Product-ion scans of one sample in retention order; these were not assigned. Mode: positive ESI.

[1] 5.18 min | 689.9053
strong (>30%): 133.085 602.019 177.115 102.069 129.103 110.073 124.079 188.098 144.078 650.982 113.062
medium (5-30%): 210.107 166.087 629.974 477.969 261.082 155.087 595.314

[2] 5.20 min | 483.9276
strong (>30%): 483.926 481.921 482.255
medium (5-30%): 277.089 133.085 251.122 177.112 240.109 196.083 144.079 233.068 189.044 321.116 207.053 139.031 120.083 467.250 337.158

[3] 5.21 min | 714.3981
strong (>30%): 714.399
medium (5-30%): 177.111 133.086 166.089 110.073
weak (<5%): 144.077 188.100 711.391 711.899 237.127 120.084 525.301 222.142 265.116 129.102 538.222 185.170 226.150

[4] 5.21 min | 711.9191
strong (>30%): 177.113 133.086 110.072 144.077 237.125 166.089 213.087 439.256 131.073 120.082 152.055 207.122 188.104 221.140
medium (5-30%): 183.155 235.117 351.205 441.197

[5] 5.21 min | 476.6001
strong (>30%): 133.085 144.077 177.112 174.070 152.059 131.062 375.195 233.071 277.094 221.137
medium (5-30%): 196.082 166.087 210.109 463.240 285.136 205.079 331.190 262.119

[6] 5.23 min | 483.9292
strong (>30%): 133.085 483.927 482.256 144.073 124.080 481.923 166.084 177.113 131.069 481.261 189.043
medium (5-30%): 206.095 393.208 251.121 437.242 102.067 155.098 146.096

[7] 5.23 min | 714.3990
strong (>30%): 714.398
medium (5-30%): 133.087 144.076 129.102 110.071 136.074 237.124 120.082 177.112 712.385 711.396 285.125 265.166 155.098 166.093 199.184 188.099 134.094

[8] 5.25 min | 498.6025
strong (>30%): 498.604 496.596 496.935
medium (5-30%): 177.111 133.084 189.041 144.075 233.066 482.259 188.100 481.924 138.031 166.090 278.096 284.137 277.094 147.046 161.041

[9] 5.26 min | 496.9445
strong (>30%): 133.084 174.069 144.076 177.111
medium (5-30%): 161.063 233.067 482.260 188.102 262.129 189.046 218.091 111.043 196.089 277.094 140.032 138.030 360.161 207.050

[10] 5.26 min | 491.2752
strong (>30%): 177.112 133.086 144.077 174.069 189.043 221.141 381.157 233.072 152.055 175.058 262.122 363.666
medium (5-30%): 166.091 198.077 240.111 400.660 441.235 471.256

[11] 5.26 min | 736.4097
strong (>30%): 736.410
medium (5-30%): 451.266 237.133 177.113 166.087 132.100 129.102 102.056 220.106 159.092 144.079 133.085 203.135 214.118 622.037 350.220
weak (<5%): 117.094 244.096

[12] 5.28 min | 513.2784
strong (>30%): 513.280 511.608 511.270
medium (5-30%): 133.087 177.112 144.075 166.090 277.095 210.115 188.105 233.070 303.109 111.041 102.067 287.149 161.047 332.174
weak (<5%): 199.094

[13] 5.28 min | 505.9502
strong (>30%): 133.085 177.110 144.076 166.088
medium (5-30%): 221.134 188.102 233.066 139.032 196.085 277.090 131.064 178.119 137.061 152.056 134.087 331.169 240.113 130.047

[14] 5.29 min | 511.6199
strong (>30%): 177.112 144.077 133.085 233.066 166.089 196.085 321.120 262.127 240.111 137.054 218.099 375.186 207.054
medium (5-30%): 139.030 284.131 409.171 189.043 134.092

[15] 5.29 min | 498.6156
strong (>30%): 133.086 496.602 496.927 177.112 124.082 233.067 144.074 102.065 221.141 146.093
medium (5-30%): 188.105 481.261 435.222 110.072 393.206 166.090 140.030 265.158

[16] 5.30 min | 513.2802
strong (>30%): 513.277 511.609 133.086 511.269 177.111
medium (5-30%): 144.077 166.089 102.067 233.068 437.229 496.596 287.143 124.082 277.092 207.049 155.080 140.029 146.096

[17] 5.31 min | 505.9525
strong (>30%): 133.086 177.110 144.074 146.092 124.081
medium (5-30%): 102.067 174.070 221.141 240.112 155.096 166.087 134.091 115.077 196.088 218.095 262.122 199.098 136.075

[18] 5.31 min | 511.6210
strong (>30%): 133.085 177.113 144.076 102.068
medium (5-30%): 146.095 166.091 134.090 155.099 124.077 205.097 174.070 233.069 393.207 175.088 437.232 178.121 221.137 321.128

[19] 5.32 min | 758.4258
strong (>30%): 758.420
medium (5-30%): 129.102 133.086 210.119 144.074 117.091 756.434 101.071 228.132 177.117 300.172 213.120 427.192 632.364 742.213 684.280 559.291 755.912

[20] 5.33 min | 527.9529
strong (>30%): 527.952 526.282 525.945
medium (5-30%): 133.087 144.075 233.069 177.111 188.104 166.089 511.591 365.141 210.113 277.090 174.068 251.082 189.042 102.071 221.137

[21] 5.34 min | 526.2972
strong (>30%): 133.086 166.088 144.075 177.111 262.131 124.083 321.123 188.107 277.094
medium (5-30%): 139.035 137.050 218.095 265.155 123.043 138.033 207.061 240.110 152.062

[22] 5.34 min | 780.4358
strong (>30%): 780.437
medium (5-30%): 133.087 129.103 166.092 110.069 777.412 177.112 156.079 144.073 611.780 104.055 243.118 418.219 141.102 276.154 778.440 653.314 159.084

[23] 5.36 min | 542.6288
strong (>30%): 542.628 540.961 540.624
medium (5-30%): 166.089 144.075 133.086 177.111 210.112 233.069 188.106 262.125
weak (<5%): 183.056 277.095 131.056 525.278 254.143 248.102

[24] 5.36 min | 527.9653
strong (>30%): 133.085 177.113 188.106
medium (5-30%): 526.283 525.946 144.077 166.088 124.083 102.068 525.281 393.211 221.140 146.093 305.147 437.238 394.204 287.148 147.037

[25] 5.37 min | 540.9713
strong (>30%): 144.075 133.087 177.111 166.091 188.101 122.063 221.137 233.067 277.094 210.115 152.058 111.040 240.112 218.097 129.105 139.030 493.261 526.289

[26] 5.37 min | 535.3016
strong (>30%): 177.111 133.087 166.091 144.076 232.127 188.102 393.207 196.086 174.071
medium (5-30%): 102.068 262.133 221.138 463.240 233.066 523.252 277.089 155.093 251.074

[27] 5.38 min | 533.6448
strong (>30%): 177.111 133.085 144.077 166.088 188.100 221.138 152.057 196.079 131.061 189.044 178.112
medium (5-30%): 174.070 102.067 437.229 525.287 110.075 155.098 210.114

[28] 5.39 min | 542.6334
strong (>30%): 542.629 133.087 540.961
medium (5-30%): 177.111 540.626 144.076 166.089 146.093 155.098 102.069 221.138 199.095 124.081 188.100 321.124 305.154 349.175 251.080

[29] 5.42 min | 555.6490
strong (>30%): 144.076 133.086 166.090 177.112
medium (5-30%): 102.068 188.101 146.094 124.079 233.070 139.034 196.084 221.135 525.287 218.099 265.158 243.117 240.111 189.041

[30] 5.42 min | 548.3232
strong (>30%): 133.086 177.112 102.069 124.079 144.077
medium (5-30%): 221.140 166.089 155.100 188.102 233.067 152.058 218.096 331.178 146.092 175.095 131.058 110.072 113.061

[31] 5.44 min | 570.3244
strong (>30%): 144.076 133.086 166.089 177.111 221.140
medium (5-30%): 188.101 277.099 233.070 196.082 129.101 232.126 139.032 207.054

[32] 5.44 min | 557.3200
strong (>30%): 133.086 177.112 144.074 555.304 555.631 166.089 124.081 221.137 102.068
medium (5-30%): 210.118 437.229 507.279 305.152 393.204 155.100 277.095 188.101 481.260

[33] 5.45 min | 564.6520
strong (>30%): 133.087 177.111 144.076 166.090 124.081 102.068
medium (5-30%): 188.102 210.115 178.116 232.126 394.210 137.064 435.214 152.059 447.229 221.141 155.099 174.068

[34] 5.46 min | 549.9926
strong (>30%): 133.086 102.067 177.109 144.077 124.081
medium (5-30%): 166.089 146.095 221.137 174.071 139.053 155.099 188.103 147.095 113.059 159.098 120.076 175.098 287.147

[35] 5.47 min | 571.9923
strong (>30%): 133.087 177.111 102.068 570.310 144.076 569.972 166.089
medium (5-30%): 124.079 146.093 178.113 221.137 168.107 188.100 569.312 136.076 481.263 175.097 254.145

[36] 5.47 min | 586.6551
strong (>30%): 586.656
medium (5-30%): 584.650 584.984 177.111 133.086 166.089 144.077 188.103
weak (<5%): 138.031 210.114 233.068 240.110 232.127 331.171 221.137 161.044 262.124 129.103

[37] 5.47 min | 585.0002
strong (>30%): 144.077 133.085 177.110
medium (5-30%): 166.089 139.030 233.069 146.092 221.138 124.080 210.114 122.063 375.191 481.240 405.207 558.007 199.120 137.056 178.112

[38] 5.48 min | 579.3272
strong (>30%): 133.086 177.112 144.076 188.103
medium (5-30%): 124.079 102.069 221.139 131.061 137.062 166.090 174.070 155.098 152.059 375.194 178.115 277.093 210.117 111.072

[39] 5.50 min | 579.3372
strong (>30%): 133.085 177.111 102.068 124.080
medium (5-30%): 155.098 166.090 188.102 144.077 146.094 129.102 210.114 232.129 111.071 131.069 174.071 113.060 221.136 178.111

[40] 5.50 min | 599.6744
strong (>30%): 133.086 144.075 177.112 166.087 210.115 120.081 232.130 221.139
medium (5-30%): 188.102 233.068 262.124 102.067 129.102 479.244 277.097 584.650 161.048 471.269

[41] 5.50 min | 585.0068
strong (>30%): 133.085 144.076 166.089 177.111 102.067
medium (5-30%): 124.080 146.092 155.097 221.138 188.101 134.091 558.019 525.291 265.166 349.182 168.105 481.263 463.256

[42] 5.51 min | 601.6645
strong (>30%): 601.663
medium (5-30%): 599.662 144.075 133.086 599.327 166.089 599.993 177.112 221.135 188.100
weak (<5%): 120.078 569.302 232.131 136.076 102.066 265.162 397.708 146.090

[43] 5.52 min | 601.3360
strong (>30%): 601.332 133.086 177.112 144.076
medium (5-30%): 599.327 599.658 166.089 124.079 188.101 102.069 221.137 146.092 129.102 210.114 168.101 393.208 140.025 254.139

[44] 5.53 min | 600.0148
strong (>30%): 133.087 177.112 144.076 166.089 221.137 102.067
medium (5-30%): 188.102 146.094 124.080 155.100 136.079 110.072 159.088 129.102 199.122 481.253 178.112 189.044

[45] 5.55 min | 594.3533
strong (>30%): 133.085 177.111
medium (5-30%): 102.067 166.090 146.094 124.081 155.100 144.077 188.102 591.647 216.096 210.113 199.126 196.080 218.100 569.324 117.087 221.137

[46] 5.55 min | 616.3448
strong (>30%): 616.340 133.085 144.077 614.338 177.112
medium (5-30%): 613.998 614.674 188.101 102.067 166.091 221.137 155.096 232.127 146.094 210.116 437.236 481.256 178.116

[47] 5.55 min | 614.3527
strong (>30%): 133.086 177.112 144.075 166.089 102.067
medium (5-30%): 188.100 221.134 124.080 199.089 525.291 155.099 146.093 569.304 117.090 265.159 437.234 232.128 393.204

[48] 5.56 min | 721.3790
strong (>30%): 171.113 120.080 242.148 235.109 233.151 143.117 191.119 136.077 110.072
medium (5-30%): 159.090 215.137 129.103 311.168 444.222 243.148 361.214 345.175 197.127

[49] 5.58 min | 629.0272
strong (>30%): 133.087 177.111 144.077 146.094 166.089
medium (5-30%): 124.080 102.067 188.100 221.137 129.102 210.114 178.114 168.103 189.103 523.260 254.135 155.095 287.145

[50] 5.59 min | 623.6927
strong (>30%): 622.028
medium (5-30%): 540.005 477.987
weak (<5%): 558.015 475.991 133.085 393.970 455.987 331.951 413.976

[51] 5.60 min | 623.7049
strong (>30%): 622.028
medium (5-30%): 540.005 477.988
weak (<5%): 475.992 393.969 558.015 455.986 133.085 413.973 415.970

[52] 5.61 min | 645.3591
strong (>30%): 645.357 133.085 177.112
medium (5-30%): 643.350 144.077 643.685 166.089 124.080 102.068 221.136 146.094 188.104 120.080 134.090 437.232 349.185 232.126 331.178

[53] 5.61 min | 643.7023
strong (>30%): 133.086 177.112 144.077 166.087 124.080
medium (5-30%): 221.138 188.103 102.068 136.078 481.261 146.092 232.128 155.096 446.258 437.234 265.168 120.082 248.165

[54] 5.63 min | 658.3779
strong (>30%): 144.075 177.111 133.085 166.088
medium (5-30%): 146.095 102.067 254.143 129.101 210.115 188.100 221.137 168.106 187.147 156.078 402.175 203.063 124.081 155.096

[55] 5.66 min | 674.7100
strong (>30%): 674.709 133.086
medium (5-30%): 144.077 177.112 166.088 672.701 673.036 188.102 221.139 657.375 210.116 155.097 124.081 120.081 525.293 146.090 178.115 129.100

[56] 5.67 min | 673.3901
strong (>30%): 177.111 144.076 133.086 166.089 188.101 102.068 221.138 124.080
medium (5-30%): 210.115 146.094 155.095 129.103 178.112 209.105 232.128 120.081 393.209 349.181

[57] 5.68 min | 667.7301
strong (>30%): 133.086 177.111 622.030
medium (5-30%): 102.067 144.075 166.087 124.081 221.136 146.093 155.097 117.090 349.195 210.113 120.083 110.073 131.068 174.070 134.090

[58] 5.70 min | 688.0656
strong (>30%): 133.086 144.078 177.113 124.081 102.067
medium (5-30%): 146.094 188.099 166.089 602.025 221.138 129.104 622.016 115.075 232.125 540.005 622.048 122.063 209.098

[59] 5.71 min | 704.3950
strong (>30%): 704.393 144.077 177.111 133.085 166.089 702.389 702.060
medium (5-30%): 221.134 210.116 124.080 102.069 702.729 525.273 595.317 419.228 232.129 155.099 212.099

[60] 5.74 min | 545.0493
strong (>30%): 133.085 177.111 166.088 144.077 543.291 545.048 543.545 174.070
medium (5-30%): 102.068 146.092 196.084 124.081 240.110 188.101 221.139 437.229 139.046 155.097

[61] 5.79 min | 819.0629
strong (>30%): 318.164 199.107
medium (5-30%): 171.112 337.198 110.072 221.112 120.081 365.190 436.229 300.153 209.102 319.168 282.143 465.231 622.295 408.234 366.194 231.096

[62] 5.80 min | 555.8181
strong (>30%): 133.086 177.111 102.068 144.075
medium (5-30%): 146.092 124.079 166.087 221.136 155.099 188.103 152.061 131.068 525.291 196.086 233.067 277.092 174.068 168.104

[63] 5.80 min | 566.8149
strong (>30%): 133.086 177.111 144.075 124.080 102.067
medium (5-30%): 166.089 566.809 221.136 146.093 161.046 196.087 188.103 152.061 178.115 155.100 233.068 168.106 174.070

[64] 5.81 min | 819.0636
strong (>30%): 318.164 199.107
medium (5-30%): 120.080 171.112 110.071 221.112 337.197 365.191 319.168 300.154 436.229 282.143 408.233 209.102 465.232 181.105 622.293 185.091

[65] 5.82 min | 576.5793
strong (>30%): 133.085 177.111 102.068 144.077 166.088
medium (5-30%): 146.093 124.080 188.102 393.204 481.258 196.084 137.063 139.033 262.117 575.054 375.196 218.098 525.282

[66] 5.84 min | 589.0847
strong (>30%): 133.086 177.112 166.089 102.067 144.077 221.137 124.080 146.092
medium (5-30%): 188.102 587.321 131.061 152.058 134.089 232.127 419.223 569.311 587.566 233.068

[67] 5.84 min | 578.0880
strong (>30%): 133.086 102.067 177.112 146.093 124.080 144.077
medium (5-30%): 166.089 576.550 155.096 221.136 233.067 196.085 188.102 525.286 210.116 240.113 115.077 178.113

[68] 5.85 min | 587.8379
strong (>30%): 133.086 177.110 102.067 146.093 124.081
medium (5-30%): 144.077 166.088 188.102 221.137 155.098 210.112 287.144 262.124 174.073 137.061 277.092 131.065 331.166

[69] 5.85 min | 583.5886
strong (>30%): 133.085 177.112 144.076 146.092 102.068
medium (5-30%): 166.090 221.137 124.081 210.115 188.102 155.097 277.099 481.261 137.062 168.105 250.803 174.072 175.093

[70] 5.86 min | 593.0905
strong (>30%): 133.086 177.111 144.076 166.089 102.067 124.080 146.093
medium (5-30%): 221.138 210.118 155.098 152.060 131.067 437.230 232.127 174.070 265.165 525.282 331.172

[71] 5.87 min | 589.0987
strong (>30%): 133.086 102.067 177.113 124.081 166.087 144.075
medium (5-30%): 188.101 155.097 221.140 137.061 174.071 146.093 587.307 111.074 190.117 161.046 131.068 587.563

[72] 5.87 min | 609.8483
strong (>30%): 133.086 177.111 166.089 144.075 188.102 221.138 102.068 124.079
medium (5-30%): 232.129 210.114 146.092 525.286 437.230 152.059 393.214 174.072 161.043 254.141

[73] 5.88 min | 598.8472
strong (>30%): 133.086 177.112 144.077 102.068 124.080
medium (5-30%): 146.094 155.098 166.089 221.137 188.102 134.089 117.089 254.142 196.083 168.105 174.074 393.208 597.076

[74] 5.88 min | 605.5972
strong (>30%): 133.086 177.111 144.076 102.068 124.080
medium (5-30%): 166.089 146.094 188.102 210.114 569.314 221.137 232.128 233.068 218.096 152.058 137.064 178.113 155.098

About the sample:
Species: Homo sapiens
Acquired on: maXis
Study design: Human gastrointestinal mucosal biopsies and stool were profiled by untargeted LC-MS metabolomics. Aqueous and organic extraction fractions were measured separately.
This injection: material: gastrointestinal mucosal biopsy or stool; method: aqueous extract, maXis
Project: Human dataset
Keywords: Human, Gastrointestinal tract
